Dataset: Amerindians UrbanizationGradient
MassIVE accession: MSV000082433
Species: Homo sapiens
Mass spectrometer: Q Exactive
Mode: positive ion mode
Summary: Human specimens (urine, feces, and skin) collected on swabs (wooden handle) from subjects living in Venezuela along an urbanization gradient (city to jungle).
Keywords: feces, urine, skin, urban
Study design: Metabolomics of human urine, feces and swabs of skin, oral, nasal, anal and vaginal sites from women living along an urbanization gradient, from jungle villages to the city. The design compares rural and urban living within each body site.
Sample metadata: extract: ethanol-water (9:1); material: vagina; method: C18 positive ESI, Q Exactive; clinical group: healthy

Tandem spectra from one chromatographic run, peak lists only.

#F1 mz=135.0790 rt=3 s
> 135.0793 = 6704
> 107.0855 = 345
> 95.0605 = 356
> 94.0527 = 8169
> 93.0449 = 10000
> 84.0320 = 1105

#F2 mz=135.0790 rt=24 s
> 135.0792 = 6484
> 94.0527 = 8174
> 93.0449 = 10000
> 84.0320 = 1135

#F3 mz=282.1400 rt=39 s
> 282.1418 = 1838
> 247.0805 = 320
> 182.0815 = 467
> 173.0448 = 349
> 169.0586 = 546
> 137.0793 = 1686
> 136.0758 = 10000
> 120.0808 = 327
> 119.0493 = 635
> 91.0543 = 432
> 86.0966 = 475
> 73.0845 = 314
> 72.0811 = 3716

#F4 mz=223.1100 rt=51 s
> 177.1024 = 2133
> 166.0864 = 6099
> 121.0843 = 328
> 120.0809 = 10000

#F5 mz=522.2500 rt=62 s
> 522.2571 = 1658
> 310.1761 = 327
> 140.0701 = 501
> 129.1023 = 10000
> 120.0810 = 354
> 86.0966 = 390
> 84.0810 = 4392
> 74.0604 = 316

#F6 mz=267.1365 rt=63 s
> 249.1245 = 440
> 221.1288 = 908
> 166.0865 = 5288
> 120.0809 = 3713
> 84.0446 = 329
> 74.0604 = 10000
> 58.0657 = 385
> 56.0500 = 882

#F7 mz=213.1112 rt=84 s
> 213.1097 = 10000
> 195.1016 = 9658
> 195.0650 = 1171
> 177.0912 = 4038
> 169.0860 = 7529
> 167.1064 = 1307
> 167.0703 = 3623
> 163.0391 = 2230
> 155.0703 = 3044
> 153.0912 = 5972
> 151.0756 = 3879
> 149.0964 = 4077
> 140.0469 = 2568
> 135.0806 = 4255
> 131.0858 = 1705
> 125.0960 = 1030
> 125.0596 = 1648
> 123.0805 = 1646
> 121.1016 = 1482
> 111.0807 = 1265
> 109.0649 = 1676
> 107.0857 = 3835
> 107.0492 = 2603
> 105.0698 = 911
> 99.0439 = 1042
> 95.0857 = 2075
> 95.0493 = 1260
> 93.0699 = 1958
> 88.0759 = 1218
> 86.0966 = 1354
> 85.0648 = 1051
> 84.9597 = 1059
> 84.0809 = 958
> 81.0701 = 1098
> 79.0544 = 902
> 70.0654 = 1305

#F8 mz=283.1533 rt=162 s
> 283.1515 = 10000
> 265.1429 = 1027
> 247.1338 = 717
> 229.1225 = 379
> 223.1327 = 551
> 207.1020 = 2072
> 205.1227 = 722
> 189.0915 = 457
> 183.1016 = 3772
> 165.0912 = 2678
> 163.1117 = 469
> 161.0964 = 560
> 159.1173 = 367
> 155.1066 = 575
> 149.0963 = 370
> 147.0804 = 611
> 139.0756 = 692
> 137.0962 = 1036
> 135.0808 = 576
> 125.0598 = 1608
> 123.0805 = 953
> 121.1013 = 493
> 119.0858 = 609
> 111.0806 = 550
> 109.0649 = 757
> 107.0855 = 586
> 101.0598 = 535
> 99.0441 = 7427
> 97.0649 = 845
> 95.0856 = 669
> 95.0492 = 488
> 93.0700 = 919
> 86.0966 = 379
> 83.0492 = 587
> 81.0702 = 530
> 71.0495 = 1924

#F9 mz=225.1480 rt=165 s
> 225.1467 = 6631
> 207.1382 = 10000
> 207.1020 = 786
> 189.1275 = 1236
> 189.0913 = 1400
> 179.1067 = 804
> 171.0808 = 378
> 167.1073 = 400
> 165.1275 = 956
> 165.0914 = 408
> 161.0964 = 897
> 149.0963 = 1796
> 147.1170 = 687
> 147.0804 = 431
> 137.0962 = 2385
> 135.0803 = 559
> 133.1014 = 467
> 127.0754 = 562
> 125.0963 = 437
> 123.0806 = 711
> 121.1015 = 537
> 121.0648 = 411
> 119.0856 = 768
> 109.1014 = 511
> 109.0648 = 651
> 107.0857 = 766
> 107.0494 = 443
> 105.0698 = 431
> 99.0805 = 460
> 99.0442 = 2389
> 97.0649 = 595
> 95.0856 = 734
> 95.0493 = 966
> 93.0702 = 459
> 81.0701 = 556
> 71.0495 = 1692

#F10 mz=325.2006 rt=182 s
> 325.1989 = 10000
> 307.1898 = 5210
> 289.1796 = 5771
> 271.1691 = 1949
> 223.1331 = 3706
> 209.1162 = 2100
> 207.1378 = 3394
> 205.1224 = 4746
> 183.1017 = 3264
> 179.1069 = 1934
> 165.0912 = 2771
> 163.1121 = 2410
> 161.0962 = 2166
> 153.0911 = 1973
> 151.0756 = 1893
> 149.0963 = 2776
> 137.0961 = 2426
> 135.0806 = 2673
> 127.0755 = 2881
> 125.0962 = 4102
> 125.0598 = 2095
> 123.0804 = 3975
> 121.1013 = 2040
> 121.0649 = 1864
> 119.0855 = 2179
> 111.0804 = 2035
> 109.0650 = 4146
> 107.0857 = 2751
> 99.0442 = 7866
> 97.0649 = 2625
> 95.0856 = 2433
> 95.0492 = 2001
> 93.0701 = 2219
> 85.0649 = 1885
> 81.0701 = 2003
> 71.0495 = 2236

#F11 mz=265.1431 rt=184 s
> 265.1416 = 10000
> 247.1331 = 2856
> 229.1242 = 1249
> 205.1225 = 1870
> 201.1272 = 720
> 189.1118 = 1104
> 189.0928 = 981
> 187.1120 = 1432
> 165.0910 = 1147
> 163.1120 = 744
> 161.0963 = 1069
> 159.1169 = 1107
> 149.0962 = 1016
> 147.0807 = 975
> 145.1011 = 701
> 137.0962 = 1255
> 137.0595 = 907
> 135.0807 = 1628
> 131.0856 = 767
> 125.0596 = 782
> 123.0805 = 1193
> 121.1011 = 760
> 121.0649 = 805
> 119.0858 = 1139
> 111.0803 = 808
> 109.0649 = 1432
> 107.0856 = 860
> 101.0597 = 812
> 99.0441 = 2206
> 97.0648 = 837
> 95.0858 = 1150
> 95.0492 = 871
> 93.0699 = 1154
> 85.0650 = 825
> 83.0492 = 864
> 81.0701 = 1107

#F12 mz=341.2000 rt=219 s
> 341.1967 = 5957
> 305.1736 = 5649
> 287.1642 = 3818
> 259.1685 = 3274
> 235.1329 = 3491
> 167.0707 = 5186
> 165.0910 = 3901
> 155.1069 = 3430
> 153.0913 = 9053
> 141.0910 = 3579
> 139.0754 = 3618
> 137.0961 = 3472
> 137.0598 = 3701
> 135.0805 = 7734
> 133.1011 = 3623
> 125.0962 = 7285
> 123.0807 = 6030
> 121.1011 = 3789
> 119.0855 = 3435
> 111.0805 = 6719
> 109.0649 = 7856
> 107.0855 = 6724
> 105.0699 = 3064
> 99.0806 = 3279
> 99.0443 = 10000
> 97.1012 = 3286
> 97.0649 = 5239
> 95.0856 = 8418
> 95.0493 = 6196
> 93.0701 = 5200
> 85.0650 = 3845
> 83.0494 = 3723
> 81.0701 = 6060
> 79.0545 = 3164
> 71.0859 = 3062
> 71.0494 = 5630

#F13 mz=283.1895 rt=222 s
> 283.1880 = 10000
> 265.1795 = 3696
> 247.1701 = 4795
> 247.1329 = 2607
> 223.1332 = 2598
> 205.1223 = 2639
> 167.1066 = 2240
> 163.1119 = 2271
> 159.1168 = 1929
> 155.1069 = 2280
> 151.1119 = 3242
> 149.0961 = 3469
> 137.0963 = 2156
> 133.1015 = 2007
> 125.0962 = 2996
> 123.0808 = 2959
> 121.1015 = 3623
> 119.0856 = 3108
> 111.0806 = 2878
> 109.1011 = 2686
> 109.0651 = 3186
> 107.0857 = 5264
> 101.0597 = 1958
> 99.0805 = 3516
> 99.0441 = 6851
> 97.0651 = 2563
> 95.0857 = 7188
> 95.0493 = 2258
> 93.0701 = 3682
> 85.0650 = 4119
> 81.0701 = 3879
> 71.0860 = 3142
> 71.0495 = 2466
> 69.0703 = 2205
> 67.0547 = 1887
> 57.0705 = 2534

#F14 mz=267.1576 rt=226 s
> 267.1569 = 10000
> 249.1842 = 1095
> 249.1483 = 3040
> 231.1385 = 2461
> 221.1539 = 1049
> 209.1171 = 2979
> 207.1374 = 1243
> 203.1424 = 951
> 191.1067 = 1584
> 189.1275 = 1405
> 171.1174 = 1183
> 167.1068 = 1401
> 163.1118 = 1005
> 149.0963 = 1709
> 147.1168 = 1185
> 145.1013 = 1580
> 137.0596 = 1011
> 133.1016 = 1433
> 123.0809 = 1448
> 121.1013 = 2115
> 119.0856 = 1842
> 111.0808 = 1281
> 109.1013 = 1210
> 109.0649 = 1434
> 107.0856 = 1997
> 105.0700 = 1270
> 101.0599 = 1819
> 99.0442 = 1893
> 95.0857 = 1776
> 95.0490 = 1066
> 93.0701 = 1766
> 85.0650 = 1998
> 81.0701 = 1902
> 71.0495 = 1108
> 69.0702 = 922
> 57.0705 = 1100

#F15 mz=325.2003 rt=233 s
> 325.1987 = 6450
> 307.1900 = 5576
> 289.1798 = 6196
> 179.1067 = 2333
> 167.1072 = 2408
> 165.0910 = 3511
> 161.0961 = 2303
> 153.0912 = 2576
> 151.0755 = 2308
> 149.0960 = 3381
> 139.1117 = 2299
> 137.0961 = 3843
> 135.0802 = 4404
> 133.1013 = 2725
> 125.0962 = 5659
> 123.0808 = 4207
> 121.1014 = 2495
> 121.0649 = 2306
> 119.0855 = 2883
> 111.0808 = 2434
> 109.1014 = 3367
> 109.0647 = 2517
> 107.0856 = 4678
> 99.0807 = 3003
> 99.0443 = 10000
> 97.0650 = 3281
> 95.0856 = 5322
> 95.0492 = 3213
> 93.0698 = 3010
> 87.0442 = 3979
> 85.0650 = 2590
> 83.0496 = 2568
> 81.0702 = 4482
> 71.0860 = 2446
> 71.0495 = 3591
> 57.0704 = 2588

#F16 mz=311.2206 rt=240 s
> 311.2192 = 10000
> 293.2110 = 9541
> 293.1749 = 2673
> 275.2003 = 7188
> 163.1119 = 4709
> 159.1174 = 2563
> 155.1065 = 2563
> 149.0961 = 2698
> 145.1012 = 2539
> 137.0963 = 2883
> 135.1170 = 2720
> 133.1015 = 3484
> 127.1120 = 2812
> 127.0754 = 2869
> 125.0962 = 6201
> 123.0804 = 4905
> 121.1012 = 3540
> 119.0856 = 3608
> 111.0806 = 2788
> 109.1013 = 3254
> 109.0649 = 3130
> 107.0857 = 5293
> 105.0700 = 2708
> 99.0806 = 3325
> 99.0442 = 2637
> 97.1012 = 3298
> 95.0857 = 5664
> 95.0493 = 3557
> 93.0701 = 3904
> 83.0857 = 3643
> 81.0701 = 5420
> 71.0859 = 2998
> 71.0494 = 2612
> 69.0703 = 2722
> 67.0547 = 3398
> 55.0548 = 2678

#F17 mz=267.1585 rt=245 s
> 267.1574 = 10000
> 249.1851 = 2927
> 249.1485 = 5078
> 231.1385 = 3760
> 221.1542 = 2146
> 209.1173 = 4041
> 191.1071 = 2034
> 189.1278 = 2467
> 181.1223 = 3481
> 167.1069 = 2268
> 163.1118 = 2269
> 151.1121 = 3132
> 149.0965 = 2281
> 147.1172 = 2123
> 145.1015 = 2438
> 139.1118 = 2339
> 135.0807 = 2112
> 133.1011 = 2832
> 123.0807 = 3496
> 121.1013 = 4043
> 119.0855 = 2477
> 111.0803 = 2096
> 109.1013 = 2874
> 109.0649 = 2942
> 107.0856 = 3667
> 99.0806 = 6060
> 99.0442 = 4309
> 97.0649 = 2693
> 95.0856 = 4375
> 93.0700 = 4268
> 91.0544 = 2269
> 85.0651 = 2991
> 81.0702 = 4165
> 71.0859 = 6313
> 71.0495 = 2358
> 57.0704 = 2098

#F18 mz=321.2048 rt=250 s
> 321.2027 = 10000
> 303.1937 = 2244
> 303.1579 = 603
> 285.1837 = 1061
> 257.1902 = 7129
> 239.1797 = 1351
> 233.1178 = 1002
> 197.1328 = 1067
> 189.1276 = 3083
> 175.1113 = 877
> 171.1162 = 892
> 163.1115 = 584
> 159.1165 = 765
> 155.1427 = 604
> 151.0750 = 694
> 147.1167 = 667
> 145.1009 = 705
> 135.0806 = 2803
> 133.1007 = 821
> 125.0959 = 901
> 123.0802 = 714
> 121.1010 = 930
> 119.0853 = 706
> 111.0802 = 681
> 109.1009 = 910
> 107.0854 = 1241
> 105.0698 = 648
> 99.0802 = 826
> 95.0856 = 1266
> 93.0697 = 1114
> 85.0648 = 757
> 83.0857 = 2590
> 81.0700 = 1086
> 77.0056 = 593
> 69.0701 = 676
> 55.0548 = 1328

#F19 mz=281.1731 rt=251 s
> 281.1728 = 10000
> 263.2003 = 3323
> 263.1646 = 2590
> 221.1178 = 2690
> 217.0759 = 1532
> 165.0908 = 1715
> 163.1480 = 1625
> 147.1170 = 1748
> 137.0961 = 2095
> 135.1170 = 2100
> 133.1009 = 2413
> 133.0648 = 1797
> 131.0854 = 2227
> 127.1119 = 2106
> 125.0965 = 1862
> 123.1168 = 1855
> 123.0805 = 2729
> 121.1013 = 3701
> 119.0855 = 2625
> 109.1014 = 2947
> 109.0650 = 2051
> 107.0856 = 3218
> 105.0699 = 2062
> 99.0805 = 2086
> 99.0442 = 3313
> 97.0649 = 1583
> 95.0856 = 4607
> 95.0493 = 1974
> 93.0701 = 2722
> 91.0543 = 2920
> 85.0650 = 2380
> 81.0702 = 4170
> 71.0859 = 2422
> 69.0704 = 2067
> 67.0546 = 2485
> 57.0704 = 2158

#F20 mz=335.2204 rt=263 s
> 335.2195 = 10000
> 319.2265 = 2220
> 317.2104 = 933
> 301.2173 = 1281
> 289.1797 = 449
> 273.2211 = 1899
> 255.2111 = 1093
> 247.1697 = 462
> 211.0942 = 453
> 193.1221 = 568
> 165.0914 = 524
> 159.1173 = 453
> 151.1121 = 498
> 147.1168 = 650
> 145.1012 = 560
> 137.0961 = 721
> 135.1169 = 506
> 133.1014 = 615
> 131.0854 = 444
> 125.0962 = 762
> 123.1170 = 1038
> 123.0804 = 472
> 121.1013 = 687
> 119.0857 = 720
> 109.1012 = 1229
> 107.0856 = 967
> 105.0699 = 455
> 99.0807 = 441
> 97.0647 = 516
> 95.0857 = 1184
> 93.0699 = 787
> 85.0649 = 710
> 83.0857 = 451
> 81.0702 = 764
> 69.0703 = 548
> 67.0548 = 771

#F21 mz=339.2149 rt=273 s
> 339.2140 = 10000
> 321.2432 = 1924
> 321.2054 = 1332
> 321.1691 = 1401
> 303.2310 = 1560
> 303.1951 = 1808
> 293.2121 = 3025
> 237.1115 = 1742
> 165.0911 = 1379
> 163.1121 = 1400
> 151.1118 = 2947
> 149.0964 = 1509
> 135.1170 = 2146
> 133.1012 = 2018
> 131.0858 = 1285
> 125.0963 = 1881
> 123.0806 = 2369
> 121.1012 = 2615
> 119.0857 = 1434
> 109.1012 = 2534
> 107.0858 = 3281
> 105.0701 = 2008
> 99.0806 = 2277
> 99.0442 = 1736
> 97.0650 = 1460
> 95.0855 = 4958
> 95.0493 = 1317
> 93.0701 = 3140
> 83.0857 = 1388
> 81.0701 = 3696
> 79.0546 = 1398
> 71.0859 = 2073
> 71.0495 = 1492
> 69.0703 = 1487
> 67.0548 = 2332
> 57.0704 = 2102

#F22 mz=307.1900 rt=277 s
> 307.1880 = 10000
> 289.2165 = 613
> 289.1802 = 1521
> 271.1698 = 542
> 207.1381 = 531
> 191.1067 = 620
> 163.1118 = 701
> 153.0911 = 712
> 151.1118 = 614
> 149.0965 = 652
> 147.1165 = 1127
> 145.1011 = 604
> 137.0961 = 677
> 137.0603 = 858
> 135.0807 = 1095
> 133.1013 = 618
> 127.1122 = 935
> 123.0805 = 981
> 121.1013 = 895
> 119.0855 = 740
> 109.1013 = 923
> 109.0648 = 634
> 107.0858 = 1070
> 105.0700 = 707
> 99.0806 = 733
> 99.0442 = 651
> 97.0649 = 512
> 95.0856 = 1045
> 95.0491 = 529
> 93.0700 = 1160
> 83.0859 = 794
> 81.0702 = 1089
> 71.0860 = 1085
> 69.0702 = 717
> 67.0547 = 535
> 59.0497 = 1082

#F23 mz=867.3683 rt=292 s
> 454.1715 = 727
> 453.1678 = 10000
> 437.1960 = 537
> 312.2609 = 1465
> 311.2575 = 5654
> 184.0746 = 394
> 119.0852 = 629
> 95.0860 = 413
> 83.0861 = 398
> 81.0706 = 448

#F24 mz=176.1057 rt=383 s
> 176.1060 = 6567
> 161.0826 = 545
> 159.1174 = 318
> 153.0903 = 682
> 135.0793 = 10000
> 134.0715 = 3738
> 120.0559 = 378
> 108.0683 = 484
> 95.0607 = 1545
> 94.0527 = 1429
> 93.0448 = 375
> 83.0605 = 322
> 82.0528 = 3032
> 68.0499 = 416

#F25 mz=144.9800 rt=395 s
> 144.9823 = 773
> 121.9663 = 10000
> 103.9557 = 1059
> 62.9295 = 1692

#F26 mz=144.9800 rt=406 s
> 144.9823 = 710
> 121.9663 = 10000
> 103.9557 = 1089
> 62.9296 = 1554

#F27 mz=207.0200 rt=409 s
> 184.0019 = 1418
> 165.9911 = 690
> 165.1139 = 449
> 156.9912 = 903
> 133.9748 = 3691
> 115.9643 = 10000

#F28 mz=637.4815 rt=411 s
> 412.3663 = 1085
> 411.3629 = 10000
> 81.0702 = 1088

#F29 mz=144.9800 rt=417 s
> 144.9824 = 729
> 121.9663 = 10000
> 103.9557 = 1118
> 62.9296 = 1682

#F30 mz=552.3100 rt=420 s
> 312.2219 = 721
> 311.2193 = 1895
> 195.1020 = 699
> 184.0735 = 2063
> 177.0916 = 956
> 159.0809 = 460
> 149.0961 = 590
> 142.9388 = 10000
> 95.0856 = 328
> 83.0858 = 450
> 81.0702 = 356

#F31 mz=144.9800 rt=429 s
> 144.9823 = 635
> 121.9663 = 10000
> 103.9557 = 1180
> 62.9296 = 1520

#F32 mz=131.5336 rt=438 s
> 121.9662 = 366
> 117.9596 = 304
> 116.9722 = 559
> 115.9642 = 2400
> 111.0204 = 817
> 106.0150 = 485
> 100.0145 = 355
> 98.0073 = 1150
> 97.0097 = 7080
> 89.0022 = 1580
> 88.0044 = 10000
> 86.0966 = 403

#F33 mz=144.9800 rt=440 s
> 144.9824 = 638
> 121.9663 = 10000
> 103.9557 = 1225
> 62.9296 = 1560

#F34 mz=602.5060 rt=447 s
> 602.5082 = 8413
> 262.1493 = 2206
> 261.1461 = 10000
> 195.0630 = 302
> 95.0856 = 493
> 71.0859 = 408
> 71.0494 = 351
> 57.0705 = 441

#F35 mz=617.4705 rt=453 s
> 617.4741 = 10000
> 396.3698 = 271
> 395.3676 = 628
> 319.1884 = 663
> 306.1739 = 244
> 305.1719 = 5630
> 277.1404 = 419
> 249.1100 = 219
> 209.0784 = 826
> 195.0629 = 367
> 109.1013 = 239
> 95.0855 = 233
> 81.0701 = 230

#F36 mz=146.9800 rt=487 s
> 146.9808 = 605
> 142.0260 = 518
> 124.0151 = 3660
> 123.9645 = 10000
> 123.0229 = 539
> 122.0194 = 705
> 121.9661 = 356
> 105.9539 = 878
> 105.0701 = 407
> 97.0076 = 509
> 88.9529 = 590
> 84.9598 = 704
> 72.0812 = 338
> 64.9277 = 1550
